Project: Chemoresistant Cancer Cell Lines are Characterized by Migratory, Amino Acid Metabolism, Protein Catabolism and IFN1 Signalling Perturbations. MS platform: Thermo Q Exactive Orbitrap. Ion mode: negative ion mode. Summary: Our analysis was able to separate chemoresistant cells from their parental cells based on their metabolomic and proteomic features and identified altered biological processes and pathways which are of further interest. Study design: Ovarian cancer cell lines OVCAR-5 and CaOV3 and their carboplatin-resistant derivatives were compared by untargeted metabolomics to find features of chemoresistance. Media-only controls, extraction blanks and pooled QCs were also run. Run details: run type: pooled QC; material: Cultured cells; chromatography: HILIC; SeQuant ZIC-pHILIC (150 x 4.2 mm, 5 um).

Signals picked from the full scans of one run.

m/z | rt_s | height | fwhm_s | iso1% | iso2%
89.024 | 17 | 1.9e6 | 9 | 5 | -
294.799 | 26 | 4.0e5 | 24 | - | -
100.985 | 38 | 5.7e5 | 158 | - | -
89.024 | 43 | 1.8e6 | 55 | - | -
294.799 | 60 | 3.9e5 | 20 | - | -
89.024 | 79 | 1.6e6 | 4 | - | -
89.024 | 88 | 1.6e6 | 14 | - | -
205.812 | 103 | 4.6e5 | 85 | - | -
89.024 | 118 | 1.8e6 | 27 | - | -
89.024 | 141 | 1.7e6 | 35 | - | -
514.325 | 176 | 3.3e6 | 8 | 27 | -
865.500 | 179 | 1.3e6 | 7 | 59 | -
332.174 | 179 | 8.7e5 | 9 | - | -
817.500 | 179 | 7.1e5 | 8 | 49 | -
843.515 | 179 | 4.4e5 | 8 | 52 | -
325.165 | 179 | 4.1e5 | 7 | - | -
819.516 | 180 | 3.5e6 | 8 | 49 | -
795.516 | 180 | 1.3e6 | 7 | 53 | -
797.530 | 180 | 1.2e6 | 8 | 51 | -
793.499 | 180 | 8.5e5 | 7 | 60 | -
567.556 | 180 | 7.9e5 | 12 | - | -
845.531 | 180 | 4.7e5 | 7 | 75 | -
791.480 | 180 | 3.8e5 | 6 | - | -
745.501 | 181 | 2.2e6 | 8 | 57 | -
771.516 | 181 | 1.6e6 | 9 | - | -
287.142 | 181 | 1.3e6 | 11 | 27 | -
571.179 | 181 | 1.2e6 | 7 | 41 | 96
799.546 | 181 | 9.2e5 | 9 | - | -
652.492 | 181 | 8.9e5 | 15 | - | -
666.059 | 181 | 4.8e5 | 9 | 60 | -
776.548 | 181 | 4.3e5 | 11 | - | -
841.500 | 181 | 4.1e5 | 5 | 56 | -
847.541 | 181 | 3.9e5 | 6 | - | -
743.423 | 181 | 3.7e5 | 7 | - | -
747.516 | 182 | 3.0e6 | 9 | 52 | -
561.562 | 182 | 1.9e6 | 117 | - | -
565.558 | 182 | 1.6e6 | 107 | - | -
465.305 | 182 | 1.5e6 | 8 | 30 | -
272.119 | 182 | 1.2e6 | 12 | - | -
280.134 | 182 | 1.1e6 | 9 | 46 | -
